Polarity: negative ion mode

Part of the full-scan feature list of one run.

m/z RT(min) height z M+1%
303.774 18.08 1.0e2 - -
594.552 18.08 8.9e1 - -
310.772 18.08 8.8e1 - -
592.558 18.08 7.9e1 - -
595.548 18.08 7.8e1 - -
452.670 18.08 7.8e1 - -
363.705 18.08 7.3e1 - -
518.590 18.08 7.0e1 - -
597.556 18.08 6.7e1 - -
587.551 18.08 5.9e1 - -
510.601 18.08 5.1e1 - -
366.710 18.08 4.7e1 - -
549.590 18.08 4.5e1 - -
694.472 18.08 4.5e1 - -
308.773 18.09 1.5e2 - -
307.775 18.09 1.2e2 - -
446.662 18.09 7.3e1 - -
516.593 18.09 5.6e1 - -
553.585 18.09 5.6e1 - -
511.607 18.09 5.1e1 - -
454.662 18.09 4.9e1 - -
437.654 18.09 4.8e1 - -
708.471 18.09 4.7e1 - -
146.894 18.09 4.5e1 - -
663.485 18.09 4.5e1 - -
545.581 18.09 4.2e1 - -
586.545 18.11 4.9e1 - -
298.780 18.11 4.4e1 - -
447.670 18.13 8.3e1 - -
444.666 18.13 6.4e1 - -
594.543 18.13 5.5e1 - -
442.660 18.13 5.4e1 - -
663.474 18.13 5.2e1 - -
404.694 18.13 4.9e1 - -
432.655 18.13 4.2e1 - -
513.598 18.16 4.9e1 - -
447.663 18.18 7.0e1 - -
518.595 18.18 4.2e1 - -
360.709 18.23 6.3e1 - -
248.928 18.23 5.7e1 - -
310.777 18.28 6.2e1 - -
525.643 18.28 4.7e1 - -
300.778 18.37 5.6e1 - -
310.773 18.40 4.7e1 - -
508.605 18.40 4.5e1 - -
363.705 18.40 4.2e1 - -
448.664 18.45 4.7e1 - -
364.708 18.54 4.8e1 - -
305.777 18.62 7.9e1 - -
310.770 18.74 4.2e1 - -
302.777 18.81 8.2e1 - -
307.778 18.89 5.7e1 - -
246.928 18.89 4.5e1 - -
300.777 18.91 4.9e1 - -
250.934 18.93 5.6e1 - -
306.770 19.01 6.5e1 - -
301.776 19.01 4.3e1 - -
304.775 19.10 9.8e1 - -
246.928 19.22 5.4e1 - -
308.774 19.34 6.6e1 - -
